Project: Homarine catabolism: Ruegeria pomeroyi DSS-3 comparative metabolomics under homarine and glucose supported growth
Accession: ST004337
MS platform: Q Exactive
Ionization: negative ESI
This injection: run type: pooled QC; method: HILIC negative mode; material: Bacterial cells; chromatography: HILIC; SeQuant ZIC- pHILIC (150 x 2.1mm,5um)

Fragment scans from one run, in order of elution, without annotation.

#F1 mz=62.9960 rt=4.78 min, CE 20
55.0477 1
56.0845 1
62.9961 100

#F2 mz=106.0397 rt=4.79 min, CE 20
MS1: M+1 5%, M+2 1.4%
53.0065 1
61.9379 1
63.9404 1
64.0180 16
65.0133 20
73.0526 1
73.0794 1
79.0289 1
106.0399 100

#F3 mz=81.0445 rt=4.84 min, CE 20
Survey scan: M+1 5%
64.0181 7
65.0133 33
66.8819 1
81.0445 100

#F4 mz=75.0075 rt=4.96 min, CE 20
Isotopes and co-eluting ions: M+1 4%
52.1283 20
59.1526 28
59.9661 41
61.5299 20
61.5386 22
69.8799 26
72.9630 25
75.0076 100

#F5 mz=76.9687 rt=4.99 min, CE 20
59.9661 4
76.9688 100

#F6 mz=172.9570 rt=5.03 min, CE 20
154.9464 100
172.9571 11

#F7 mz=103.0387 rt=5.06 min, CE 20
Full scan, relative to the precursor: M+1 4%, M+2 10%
56.9147 3
57.0331 3
59.0126 100
68.0430 3
69.9662 3
99.8842 3
101.0295 3
103.0389 7

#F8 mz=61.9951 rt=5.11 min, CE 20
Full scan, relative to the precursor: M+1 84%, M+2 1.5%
61.9871 100
61.9951 21

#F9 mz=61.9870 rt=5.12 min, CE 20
61.9871 100
61.9951 21

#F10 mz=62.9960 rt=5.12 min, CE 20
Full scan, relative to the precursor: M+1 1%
62.9961 100

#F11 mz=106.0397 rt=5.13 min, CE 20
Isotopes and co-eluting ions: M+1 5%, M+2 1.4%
58.9734 1
64.0180 16
64.0836 2
65.0133 17
66.8915 2
106.0398 100

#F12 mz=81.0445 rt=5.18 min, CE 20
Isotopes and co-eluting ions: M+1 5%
64.0180 8
65.0133 32
69.9416 1
81.0446 100

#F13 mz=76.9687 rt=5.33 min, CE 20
59.9661 4
76.9688 100

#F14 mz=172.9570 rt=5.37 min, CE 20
154.9464 100
172.9571 11

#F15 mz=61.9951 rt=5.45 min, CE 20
61.9871 100
61.9951 22

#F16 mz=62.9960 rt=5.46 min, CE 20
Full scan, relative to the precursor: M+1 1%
60.9919 1
62.9961 100

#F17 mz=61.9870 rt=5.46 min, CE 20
61.9871 100
61.9952 23

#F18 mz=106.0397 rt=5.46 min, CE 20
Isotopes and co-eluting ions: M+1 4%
51.8974 1
64.0181 16
65.0133 16
66.9231 1
72.9653 1
106.0399 100

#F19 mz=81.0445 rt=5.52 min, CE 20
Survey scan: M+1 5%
64.0180 7
65.0133 33
81.0445 100

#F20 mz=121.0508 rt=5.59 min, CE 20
50.1529 49
58.8445 45
94.3416 48
98.5963 52
100.0576 41
121.0508 100

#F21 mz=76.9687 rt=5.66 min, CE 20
59.9661 4
76.9688 100

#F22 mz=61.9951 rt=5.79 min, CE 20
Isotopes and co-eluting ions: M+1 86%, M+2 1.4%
61.9871 100
61.9952 23

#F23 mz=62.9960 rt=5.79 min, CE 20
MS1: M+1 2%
60.0644 1
62.9961 100

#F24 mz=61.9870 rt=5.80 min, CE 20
61.9871 100
61.9952 22

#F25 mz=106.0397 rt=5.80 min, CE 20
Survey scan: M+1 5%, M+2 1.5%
57.9920 1
62.0128 1
64.0180 14
65.0133 17
73.8914 1
106.0399 100

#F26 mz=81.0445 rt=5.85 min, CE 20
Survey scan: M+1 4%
61.9473 2
64.0180 7
64.9329 1
65.0133 38
81.0446 100

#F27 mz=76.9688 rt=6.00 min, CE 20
59.9661 4
76.9688 100

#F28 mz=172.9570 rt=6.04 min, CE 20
154.9464 100
172.9571 11

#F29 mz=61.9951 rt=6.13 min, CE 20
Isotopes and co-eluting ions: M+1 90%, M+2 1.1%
61.9871 100
61.9951 20

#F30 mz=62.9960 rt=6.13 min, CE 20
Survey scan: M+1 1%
60.9919 1
62.9961 100
